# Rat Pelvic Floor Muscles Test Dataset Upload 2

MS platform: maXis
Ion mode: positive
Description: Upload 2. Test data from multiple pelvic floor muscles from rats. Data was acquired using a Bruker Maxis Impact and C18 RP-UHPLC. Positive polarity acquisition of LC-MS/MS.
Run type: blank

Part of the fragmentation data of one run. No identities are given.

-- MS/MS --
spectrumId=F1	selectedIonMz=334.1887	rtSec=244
mz,Abund
150.063,13.0
149.060,100.0
123.080,2.9
113.060,3.2
111.045,2.7
105.034,23.7
101.066,2.9
97.064,2.7

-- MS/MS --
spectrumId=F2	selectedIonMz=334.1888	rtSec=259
mz,Abund
169.085,4.0
161.098,2.8
150.063,12.9
149.060,100.0
137.097,4.3
131.071,6.8
123.080,3.9
119.085,2.8
113.060,4.5
109.065,5.0
105.033,35.4
101.060,5.5
99.044,4.2
97.064,2.7
85.031,2.7

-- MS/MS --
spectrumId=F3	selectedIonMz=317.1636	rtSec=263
mz,Abund
150.063,13.2
149.060,100.0
111.044,4.0
105.034,33.2

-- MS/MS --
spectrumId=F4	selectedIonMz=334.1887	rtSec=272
mz,Abund
150.062,10.8
149.060,100.0
131.069,4.5
123.080,5.2
113.060,4.3
105.034,30.5
101.060,5.8
99.044,4.5
97.066,4.3

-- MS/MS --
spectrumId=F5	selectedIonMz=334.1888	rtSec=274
mz,Abund
205.086,3.8
169.090,4.3
150.066,14.0
149.060,100.0
123.080,4.4
106.036,4.9
105.035,25.1

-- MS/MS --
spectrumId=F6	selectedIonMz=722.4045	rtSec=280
mz,Abund
443.268,24.3
217.136,17.0
201.125,24.4
183.151,16.0
173.129,18.7
159.093,47.3
136.077,50.9
130.066,16.7
129.103,100.0
120.082,70.0
110.072,82.4
102.056,25.5
101.072,16.9
86.098,65.5
84.083,41.7
84.046,32.6
72.082,26.2
70.067,24.0

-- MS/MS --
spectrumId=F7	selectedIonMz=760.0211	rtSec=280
mz,Abund
443.268,28.3
213.088,15.2
201.125,20.8
183.151,14.4
159.092,39.2
136.077,51.5
130.066,13.9
129.103,100.0
129.068,14.2
120.081,69.1
110.072,77.2
102.056,15.1
101.072,20.1
86.098,49.9
84.082,41.3
84.046,31.6
72.083,23.6
70.067,16.1

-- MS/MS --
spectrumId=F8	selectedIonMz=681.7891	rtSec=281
mz,Abund
443.267,15.2
231.125,18.0
217.135,18.5
213.090,15.1
183.149,17.3
159.093,40.3
136.077,53.8
130.066,18.0
129.103,100.0
120.081,82.5
110.073,87.6
102.056,21.2
101.072,19.1
86.097,56.3
84.082,32.5
84.046,45.3
72.082,23.8
70.067,22.2

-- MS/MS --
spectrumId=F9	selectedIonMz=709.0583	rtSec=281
mz,Abund
213.090,16.5
201.125,17.9
183.151,18.0
173.132,16.5
159.093,45.9
136.077,50.2
130.066,19.8
129.103,100.0
129.067,15.4
120.082,66.2
110.072,55.9
102.056,19.6
101.073,15.2
86.098,48.3
84.082,42.7
84.046,27.0
72.082,25.8
70.067,24.7

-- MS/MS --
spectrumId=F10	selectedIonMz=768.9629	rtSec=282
mz,Abund
443.268,22.8
223.110,16.0
217.136,14.5
201.125,22.8
183.151,17.8
159.093,50.5
136.076,52.9
130.067,15.1
129.103,100.0
120.082,72.1
110.072,76.5
102.056,18.1
101.072,15.1
86.098,62.5
84.082,35.3
84.046,32.4
72.082,21.4
70.067,19.7

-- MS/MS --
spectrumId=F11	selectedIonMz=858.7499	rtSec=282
mz,Abund
443.268,21.2
223.112,12.0
213.090,14.5
201.126,18.8
183.150,13.3
173.130,15.5
159.094,43.4
136.077,44.7
129.104,100.0
120.082,53.2
110.073,46.0
102.056,17.3
101.071,12.8
86.098,45.9
84.082,36.6
84.046,28.8
72.083,20.7
70.067,16.4

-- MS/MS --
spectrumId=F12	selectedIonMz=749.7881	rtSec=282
mz,Abund
443.266,17.6
217.137,11.9
213.089,14.4
201.126,12.0
183.150,16.5
159.092,47.5
136.076,45.3
130.066,16.7
129.103,100.0
120.082,69.3
110.072,68.5
102.057,12.2
101.072,12.2
86.098,44.3
84.082,26.8
84.046,30.1
72.083,15.5
70.067,22.0

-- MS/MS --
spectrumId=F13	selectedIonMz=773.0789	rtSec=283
mz,Abund
223.110,23.9
213.089,14.0
211.146,13.8
183.151,18.0
159.093,45.1
136.077,48.8
130.106,14.1
130.066,22.1
129.103,100.0
120.082,61.2
110.073,62.6
102.056,14.7
101.073,16.8
86.098,54.2
84.082,32.4
84.046,21.2
72.083,14.8
70.067,20.9

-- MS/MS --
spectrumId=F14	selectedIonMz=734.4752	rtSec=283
mz,Abund
443.269,18.5
223.110,15.7
213.090,14.6
183.150,26.4
159.093,50.0
136.076,54.6
130.066,25.4
129.103,100.0
129.067,11.8
120.081,69.0
110.072,67.4
102.056,18.9
101.072,12.7
86.098,52.7
84.082,27.4
84.045,22.7
72.083,19.9
70.067,26.0

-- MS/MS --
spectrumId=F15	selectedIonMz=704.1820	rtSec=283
mz,Abund
443.268,19.4
217.136,14.1
213.089,15.0
201.125,17.1
183.151,27.4
173.130,14.1
159.093,40.1
136.077,69.6
130.066,28.8
129.103,100.0
120.081,78.6
110.072,70.2
102.055,18.6
86.098,63.4
84.082,45.2
84.046,23.9
72.081,15.9
70.067,23.4

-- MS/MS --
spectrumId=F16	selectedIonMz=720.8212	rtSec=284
mz,Abund
223.109,19.3
201.126,19.3
195.086,15.9
183.150,24.4
173.130,16.9
159.092,54.2
136.076,80.4
132.082,18.2
130.065,25.9
129.103,100.0
120.082,78.9
110.072,91.7
102.055,19.3
86.098,63.1
84.081,39.4
84.046,31.8
72.083,22.9
70.067,25.7

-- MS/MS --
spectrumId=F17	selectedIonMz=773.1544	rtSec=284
mz,Abund
223.110,24.0
211.144,11.1
201.125,15.4
183.150,15.6
159.112,20.3
159.093,45.4
136.077,62.1
130.066,24.1
129.103,100.0
120.082,60.5
110.072,61.9
102.057,17.9
101.071,12.5
86.098,45.6
84.082,31.3
84.046,23.6
72.081,14.2
70.067,21.1

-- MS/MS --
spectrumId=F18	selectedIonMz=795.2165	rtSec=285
mz,Abund
223.110,22.1
201.124,11.0
185.094,10.4
183.151,16.5
159.112,22.5
159.093,41.5
136.077,56.5
130.067,20.5
129.103,100.0
120.082,51.3
110.072,52.2
102.056,15.1
101.072,10.4
86.098,43.9
84.082,30.8
84.046,23.4
72.083,12.4
70.067,16.2

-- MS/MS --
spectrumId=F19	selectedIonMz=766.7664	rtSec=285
mz,Abund
223.111,11.1
211.147,12.7
201.125,12.2
183.151,18.1
159.113,12.2
159.092,39.7
136.076,55.9
130.066,19.3
129.103,100.0
120.082,49.8
110.072,61.3
102.056,12.6
91.056,10.9
86.098,46.5
84.082,19.6
84.046,19.3
72.083,17.4
70.068,20.0

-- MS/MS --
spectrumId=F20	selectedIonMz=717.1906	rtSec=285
mz,Abund
223.110,18.7
211.146,13.6
187.146,11.1
185.095,11.0
183.151,26.2
159.093,63.7
136.076,69.8
132.081,12.0
130.065,37.1
129.103,100.0
120.081,79.0
110.072,87.9
102.056,15.1
86.098,51.3
84.082,43.6
84.046,32.8
72.083,15.7
70.067,28.4

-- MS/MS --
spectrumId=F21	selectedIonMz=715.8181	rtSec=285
mz,Abund
223.109,26.1
211.146,12.7
185.095,10.9
183.151,25.0
159.112,23.9
159.092,53.3
136.077,63.7
132.081,10.4
130.066,29.2
129.103,100.0
120.081,70.9
110.072,70.9
102.056,15.1
86.098,47.8
84.082,31.0
84.046,25.9
72.083,12.5
70.067,19.1

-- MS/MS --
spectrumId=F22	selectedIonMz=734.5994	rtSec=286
mz,Abund
223.110,28.7
211.146,13.1
195.089,10.4
185.095,11.3
183.151,25.3
159.111,25.1
159.093,60.9
143.120,11.2
136.077,61.4
130.066,29.0
129.103,100.0
120.082,57.9
110.072,75.2
86.098,51.7
84.082,41.4
84.046,25.6
72.083,10.5
70.067,26.7

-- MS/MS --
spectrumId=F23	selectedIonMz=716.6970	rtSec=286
mz,Abund
223.110,21.0
211.147,11.5
183.151,15.6
159.113,19.0
159.093,50.9
143.119,10.9
136.077,58.4
132.082,14.9
130.067,28.8
129.103,100.0
120.082,69.8
110.072,67.7
102.056,18.2
86.098,47.4
84.082,30.1
84.045,21.1
72.083,12.0
70.067,23.4

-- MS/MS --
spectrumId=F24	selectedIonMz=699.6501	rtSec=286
mz,Abund
223.110,28.1
211.147,11.8
195.089,9.7
185.094,10.9
183.152,19.9
159.111,19.0
159.093,41.6
136.077,40.0
132.082,17.1
130.066,26.0
129.104,100.0
120.082,58.4
110.072,78.4
102.056,15.8
86.098,34.6
84.082,24.3
84.046,22.5
70.067,15.7

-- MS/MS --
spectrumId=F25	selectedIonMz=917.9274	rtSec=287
mz,Abund
835.507,11.7
835.175,14.1
229.119,11.7
223.109,14.7
183.151,17.9
159.115,15.9
159.092,30.8
136.077,68.7
130.066,14.6
129.104,100.0
120.082,38.3
110.072,37.9
102.056,10.0
86.098,44.9
84.082,30.7
84.046,13.9
72.083,13.0
70.067,18.9

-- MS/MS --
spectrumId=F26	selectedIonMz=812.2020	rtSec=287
mz,Abund
240.138,11.3
228.137,11.0
223.110,12.6
211.146,11.6
201.126,17.2
183.151,15.1
159.113,12.5
159.092,42.7
136.077,69.4
130.066,16.1
129.103,100.0
120.082,56.4
110.072,47.3
102.056,14.0
86.098,58.6
84.082,30.2
84.046,18.7
70.067,22.2

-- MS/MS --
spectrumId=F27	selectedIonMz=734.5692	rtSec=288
mz,Abund
223.109,30.5
187.075,13.4
183.151,25.5
159.114,24.9
159.093,49.4
136.077,50.1
132.083,15.2
130.107,13.6
130.065,26.4
129.103,100.0
120.081,69.4
110.072,73.8
102.055,14.6
86.098,49.8
84.082,26.9
84.045,24.8
72.083,13.1
70.067,28.1

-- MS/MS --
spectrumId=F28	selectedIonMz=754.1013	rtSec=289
mz,Abund
223.110,18.1
201.127,11.1
187.145,10.5
183.151,24.9
159.093,57.6
136.077,53.4
130.065,26.9
129.103,100.0
120.081,50.3
110.073,57.3
103.056,10.2
102.056,14.1
101.073,11.3
86.097,46.6
84.082,27.6
84.046,20.4
72.083,13.8
70.066,20.0

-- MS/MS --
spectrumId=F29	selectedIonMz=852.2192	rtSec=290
mz,Abund
229.120,11.8
201.126,14.3
200.141,12.3
187.073,18.2
185.168,11.0
171.114,10.7
159.093,46.4
143.119,26.1
136.076,46.9
129.103,100.0
120.082,43.8
110.072,33.0
101.071,11.9
86.098,56.2
84.082,24.7
84.046,21.5
72.082,13.6
70.067,11.3

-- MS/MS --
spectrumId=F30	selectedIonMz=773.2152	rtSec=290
mz,Abund
228.136,12.4
201.125,17.0
200.143,12.2
185.167,12.1
183.152,17.6
169.135,11.8
159.092,48.4
143.120,14.9
136.077,39.9
130.066,14.9
129.103,100.0
120.082,62.5
110.072,48.2
101.073,14.0
86.098,52.5
84.082,24.1
84.046,23.0
70.067,13.9
